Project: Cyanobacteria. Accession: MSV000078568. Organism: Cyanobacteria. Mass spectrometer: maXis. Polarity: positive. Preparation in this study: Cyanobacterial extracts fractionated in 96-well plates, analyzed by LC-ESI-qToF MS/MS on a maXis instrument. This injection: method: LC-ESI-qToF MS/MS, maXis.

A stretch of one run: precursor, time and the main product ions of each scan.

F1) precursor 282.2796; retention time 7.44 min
strong (>30%): 282.2791
medium (5-30%): 93.0753 95.0868 107.0877 110.1033 117.0704 122.1131 123.1158 124.1226 127.9883 132.0892 137.1345 139.1156 141.1181 147.1172 149.1297 150.1389 152.0315 156.1374 167.9130 170.1526 181.1251 184.0727 184.1660 187.1420 196.1343 198.1824 199.1645 205.1936 205.9283 238.1895 241.2283 244.2231 267.1825 279.2252 280.2344

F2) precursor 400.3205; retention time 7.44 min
strong (>30%): 400.3185
medium (5-30%): 105.0726 106.0742 109.1041 109.8695 122.0943 137.0913 143.0849 171.1366 190.1270 209.0905 224.0730 230.1676 246.2246 256.1756 258.1852 259.1917 260.2035 261.2096 264.3015 274.1829 275.1759 276.1967 279.2285 283.2570 293.1429 299.2363 317.1833 319.2308 323.1955 336.8391 354.2219 357.9738 383.2697 385.2829 398.2601

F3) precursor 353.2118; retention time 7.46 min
strong (>30%): 353.2110
medium (5-30%): 71.9961 123.1180 131.0665 160.1342 163.1478 194.9459 203.1615 207.0608 207.1410 218.1689 220.9025 227.0989 267.1727 268.1756 291.1562 295.2730 303.1740 303.2086 309.2407 311.2915 313.3351 314.2164 331.3028 332.2125 333.1636 335.3030 349.1943 351.1835 351.2859
weak (<5%): 285.1743

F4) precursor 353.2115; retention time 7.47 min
strong (>30%): 353.2139
medium (5-30%): 109.1052 135.0773 139.0522 173.1027 180.1114 181.9940 189.0144 192.0804 214.9676 243.1397 263.1734 265.0688 267.1608 273.1767 279.2418 284.2930 285.1326 285.1728 287.1930 303.1825 309.2407 310.2390 323.0445 332.2184 335.2905 336.3033 351.2004 351.2642
weak (<5%): 159.0437

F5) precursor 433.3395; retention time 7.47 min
strong (>30%): 433.3404
medium (5-30%): 105.0707 119.0512 129.9909 135.1143 151.0852 165.0549 167.0322 180.0927 195.1015 197.1278 207.0894 209.0963 216.1188 223.1801 226.9459 229.2114 275.1284 278.2848 279.2251 281.1240 289.2135 303.1635 305.1774 318.2866 319.1038 329.1759 348.0015 353.2412 354.1919 362.7797 376.6784 390.2602 390.9761 428.1428 431.3053

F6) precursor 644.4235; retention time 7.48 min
strong (>30%): 419.2876 431.3214 475.3062 644.4252
medium (5-30%): 95.0868 159.0957 178.0871 202.0878 210.1134 269.1804 273.1460 277.1438 279.2351 305.1768 317.2046 319.1536 324.1902 326.2144 329.2734 331.1649 331.2227 333.1495 335.2556 345.2484 347.2640 367.2284 391.2358 397.9171 457.2848 483.5884 531.8234 562.3536 598.4835 629.4009 631.2447 642.4836

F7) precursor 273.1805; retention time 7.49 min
strong (>30%): 230.2197 273.1787
medium (5-30%): 95.0887 98.1029 103.0687 104.0764 112.1214 131.0846 136.0852 143.1038 168.1812 169.1039 179.1430 190.0829 204.0616 211.2119 214.0754 217.1117 228.1609 229.2147 231.2232 237.2197 246.1644 248.2333 270.2817 271.1377
weak (<5%): 139.1132 158.9576 166.1766 193.1935 212.2031 230.0316 232.7624 247.2235 255.1698 271.1069

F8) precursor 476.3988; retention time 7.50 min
strong (>30%): 409.2693 410.2746
medium (5-30%): 108.0806 119.0881 198.0592 207.1007 213.0742 217.1178 226.0823 229.2022 251.1981 262.1089 266.1975 267.1601 285.1698 286.1684 290.1686 299.1706 337.2331 338.2351 350.1877 362.2947 362.7922 371.2437 371.2982 371.7976 372.3029 372.8061 380.8148 411.2705 412.9948 431.2531 457.1568 460.2685 474.3474 474.3648

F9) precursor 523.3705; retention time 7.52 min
strong (>30%): 273.1797 523.3668
medium (5-30%): 95.0517 127.0508 134.1165 140.0706 140.1148 208.0984 210.1159 215.1044 219.1249 233.1157 239.0961 271.1886 273.0698 273.1135 274.1846 275.1094 287.0913 291.2003 294.7016 303.1006 315.2186 317.2288 320.1315 354.1763 360.2399 400.3179 408.2734 412.2077 426.3484 488.3919 495.3882 506.2781 521.3246 521.4502

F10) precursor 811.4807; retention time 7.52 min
strong (>30%): 469.2719 653.3833 811.4774
medium (5-30%): 211.2049 257.1508 301.0926 317.1898 373.1142 385.1861 401.1406 422.3092 423.3094 425.1691 448.2964 458.2097 470.2744 473.3095 514.4341 541.2953 542.3104 545.3833 549.2621 603.3807 641.3770 644.3805 654.2665 654.3846 655.3975 656.3927 707.4296 708.4429 709.4200 747.4265 777.4692 778.4839 809.5155

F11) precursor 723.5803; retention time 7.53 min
strong (>30%): 207.0981 409.2709
medium (5-30%): 177.0975 230.0858 251.1983 267.1636 268.1725 285.1707 286.1744 287.1487 303.1849 307.1675 337.2335 338.2333 339.2475 359.2102 374.2993 394.0944 410.2747 448.2889 495.3700 496.3639 498.4050 514.3909 572.3838 674.4417 706.4396 721.3964 721.5026 723.5707
weak (<5%): 179.1108 291.1421 469.2654 510.3345 649.3885 721.4522

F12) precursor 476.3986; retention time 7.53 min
strong (>30%): 409.2708
medium (5-30%): 167.8534 205.1147 207.0919 257.1955 267.1677 285.1676 362.7904 371.3047 387.2238 410.2710 411.2748 460.4003 474.3592
weak (<5%): 195.0928 210.0900 221.1460 229.1176 229.2215 232.1188 246.2985 262.2117 267.8004 273.1751 277.1334 299.2426 331.2404 362.3015 364.7643 380.2980 389.2889 421.2924 429.0526 473.1882 474.1888 476.4038

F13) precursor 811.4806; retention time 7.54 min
strong (>30%): 653.3816 654.3898 811.4744
medium (5-30%): 109.1030 159.0052 221.1656 261.1463 288.1954 352.1682 373.1097 391.2946 407.3253 422.3024 423.3025 425.2623 440.3183 452.3438 469.2725 470.2849 472.2497 500.2956 511.3246 581.4112 583.3595 609.2773 644.3879 655.3995 667.4313 707.4287 711.4055 718.4886 777.4627 778.4875 778.5693 807.6749 809.4720

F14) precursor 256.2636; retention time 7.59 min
strong (>30%): 256.2633
weak (<5%): 47.0475 88.8839 98.9365 102.0850 114.9907 120.0935 122.1129 127.1541 128.0016 170.0783 173.1024 177.1664 192.8864 192.9361 195.9054 197.0520 203.1924 224.0964 224.1173 226.0432 226.9478 229.2171 237.2134

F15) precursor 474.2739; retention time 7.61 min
strong (>30%): 474.2743
medium (5-30%): 135.0493 139.1084 158.9449 240.1838 296.2669 303.1943 307.1090 308.2262 334.2975 344.2132 405.1589 419.1833 471.3892 472.3162 472.4268
weak (<5%): 158.0554 161.1000 175.1167 203.1471 217.1585 229.1991 262.2602 283.1662 327.1996 338.2537 343.2244 347.1736 362.1653 410.3473 414.1984 416.3561 439.3714 459.2730

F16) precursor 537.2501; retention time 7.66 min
strong (>30%): 537.2504
medium (5-30%): 437.2384 481.2628 508.2162 509.2548 510.2603 511.2545 535.3237
weak (<5%): 107.0486 126.1308 174.0310 193.0831 206.1426 220.1076 258.7849 275.2025 281.1442 336.9216 383.7683 394.2336 408.1866 409.2367 421.1969 421.2485 423.1828 435.1672 448.1908 449.1922 451.7859 476.3247 488.9342 493.2256 517.2877 518.2659 531.7778 535.2391

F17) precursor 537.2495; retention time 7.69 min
strong (>30%): 509.2571 537.2479
medium (5-30%): 111.9191 221.0828 229.0847 246.1176 265.9702 295.2249 306.0882 322.1113 363.1927 408.1954 409.2396 419.1143 421.2001 422.2289 435.1803 435.2288 436.2194 437.2331 441.7147 447.2144 449.1898 451.1933 464.2333 475.2388 480.2039 481.2520 482.2498 508.2115 510.2552 519.2670 522.2237 532.2362 535.2310 535.3320

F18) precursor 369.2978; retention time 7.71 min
strong (>30%): 369.2984
medium (5-30%): 107.0878 148.0239 173.0740 173.1316 211.1476 233.1879 242.2211 265.2018 298.2181 307.2072 321.1907 325.2195 327.2650 331.2339 333.2654 338.2945 351.2243 351.2877 367.2296 367.2762 367.3315 367.7741
weak (<5%): 303.1429

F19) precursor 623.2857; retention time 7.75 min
strong (>30%): 561.2496 562.2551 623.2855
medium (5-30%): 141.0520 159.1134 174.0232 203.1390 207.0896 223.9599 252.0482 258.2665 272.0749 288.1823 291.1870 293.1703 301.1641 309.2794 311.3093 373.2141 412.3098 462.7644 473.1963 477.2286 489.2694 512.7890 517.2551 533.2535 534.2618 559.2010 564.2662 606.2838 610.4181 620.3219 621.3361 621.3824 621.5320

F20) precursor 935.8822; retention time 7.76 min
strong (>30%): 935.8863
medium (5-30%): 187.1149 241.1032 259.1180 281.0942 367.1254 389.2624 401.1316 411.2880 469.1390 472.1920 522.3699 539.1989 550.1965 555.4000 557.2161 574.4059 594.1341 617.3513 639.3315 754.3110 754.7812 801.4606 806.8336 807.3328 840.3536 840.8787 849.8456 883.3524 883.8683 902.3898 927.8689 932.3848 932.8906 933.5460 933.8796

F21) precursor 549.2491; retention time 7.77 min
strong (>30%): 293.1780 299.1969 311.1888
medium (5-30%): 105.0687 109.0616 166.0563 168.0911 173.0767 219.2020 234.1615 244.1019 256.1853 267.1826 269.9125 273.9987 277.1805 293.1396 294.1833 297.1709 312.1938 313.1697 392.1933 405.2038 433.2027 459.2747 462.1968 489.2380 494.2638 510.4796 521.2500 522.2489 530.3286 547.2454 547.3203 547.3942 549.2506

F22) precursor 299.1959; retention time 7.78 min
strong (>30%): 297.3024 299.1937
medium (5-30%): 91.0511 95.0849 97.0982 107.0877 110.1054 126.1374 135.1189 140.1140 150.1405 151.1463 153.1649 155.0996 157.1138 163.1453 168.1452 185.8130 187.1611 214.1775 219.2112 220.2154 221.2132 223.0998 234.1462 237.2186 238.2233 239.2227 249.2312 257.2390 264.1624 279.2318 295.2047 296.3080 297.1501 297.2428

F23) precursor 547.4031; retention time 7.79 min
strong (>30%): 293.1790 311.1887
medium (5-30%): 275.1891 294.1794 329.1978 547.4030
weak (<5%): 138.0403 145.0725 146.0185 177.1111 184.0727 212.1319 217.1148 225.0542 233.1088 237.1188 263.2380 281.9957 295.1827 305.2115 312.1924 313.1765 319.2141 355.2303 377.2851 401.3307 409.2675 419.2205 422.2415 435.4505 446.3366 463.2925 501.2937 508.9830 515.3292 545.4060

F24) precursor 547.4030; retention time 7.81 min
strong (>30%): 293.1793 311.1896
medium (5-30%): 109.1032 112.0835 164.0771 165.1010 199.1674 203.1020 228.1040 239.1551 243.1699 265.2569 279.1920 285.1428 291.1970 292.3427 294.1804 295.2150 297.1674 297.2874 312.1882 313.1343 328.2126 329.2053 329.3132 335.2485 355.1703 385.2595 422.2579 448.2140 468.4561 476.2290 479.2393 483.2272 487.3116 547.4026

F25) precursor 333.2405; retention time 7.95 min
strong (>30%): 333.2393
medium (5-30%): 189.1618 331.2617
weak (<5%): 105.1092 107.0875 115.0568 115.0825 129.0665 132.0890 135.1163 145.1014 147.1217 151.0976 152.9946 156.0848 159.1148 189.1208 197.1274 199.9907 205.1574 218.0802 221.1949 224.0636 229.1899 241.1933 247.2050 275.1292 285.2153 288.1444 299.2770 303.7870 311.1941 319.1600 326.1886 331.1317 331.1992

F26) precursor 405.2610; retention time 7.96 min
strong (>30%): 405.2587
medium (5-30%): 131.1186 149.1371 236.0774 281.1790 293.1286 299.1946 301.2047 349.1824 364.7034 375.2228 402.3712 402.7426
weak (<5%): 173.1259 203.1356 209.1937 266.9673 273.1684 277.2029 300.2314 313.2146 327.1202 366.1491 366.3358 385.2391 403.2535 403.7297

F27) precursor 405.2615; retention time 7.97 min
strong (>30%): 405.2595
medium (5-30%): 321.1687 358.1992 403.2408
weak (<5%): 76.0262 98.0949 126.0992 149.1323 160.1062 179.1402 193.0993 205.0065 209.0441 280.7148 281.1773 281.9919 287.1892 299.1887 304.2348 307.1822 317.1970 318.2045 321.1937 327.1888 346.2433 388.3354 402.3195 403.1583 403.2750 403.3781

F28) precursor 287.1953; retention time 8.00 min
strong (>30%): 244.2352 287.1966
medium (5-30%): 103.0769 107.0846 110.1042 123.1158 125.1357 137.1303 139.0123 146.1195 152.1492 158.1106 167.1453 189.1602 190.1681 201.1665 206.1139 207.1721 208.1763 208.2165 226.2222 243.2309 245.2395 249.1651 254.2139 269.2293 271.1923 271.2480 285.1568 285.3006
weak (<5%): 109.1010 119.0838 126.0972 144.1032 165.1264 285.2205

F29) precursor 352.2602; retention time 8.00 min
strong (>30%): 352.2604
medium (5-30%): 121.0990 126.0636 133.0953 139.0381 161.1330 164.1127 181.0849 187.0593 192.1190 207.0968 210.1508 216.9241 219.2107 221.1117 223.1235 223.2097 236.2063 243.1697 263.1023 274.9811 286.0776 286.1584 287.1909 287.2638 299.1880 305.2065 306.2101 319.2993 333.2792 334.2908 337.3177 338.3090 350.1794 350.2130 350.2922

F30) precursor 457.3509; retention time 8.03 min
strong (>30%): 457.3513
medium (5-30%): 111.0450 148.0771 160.0434 173.0764 175.1458 185.0892 244.2354 250.0738 279.1984 288.2428 294.1761 303.1495 311.0421 312.8700 331.7735 332.2195 343.1877 350.2138 369.2352 370.2474 377.2578 382.1754 383.3123 404.1943 410.2346 416.7991 423.2847 437.2843 454.2842 454.3653 455.2616 455.5105
weak (<5%): 400.3162 454.4966
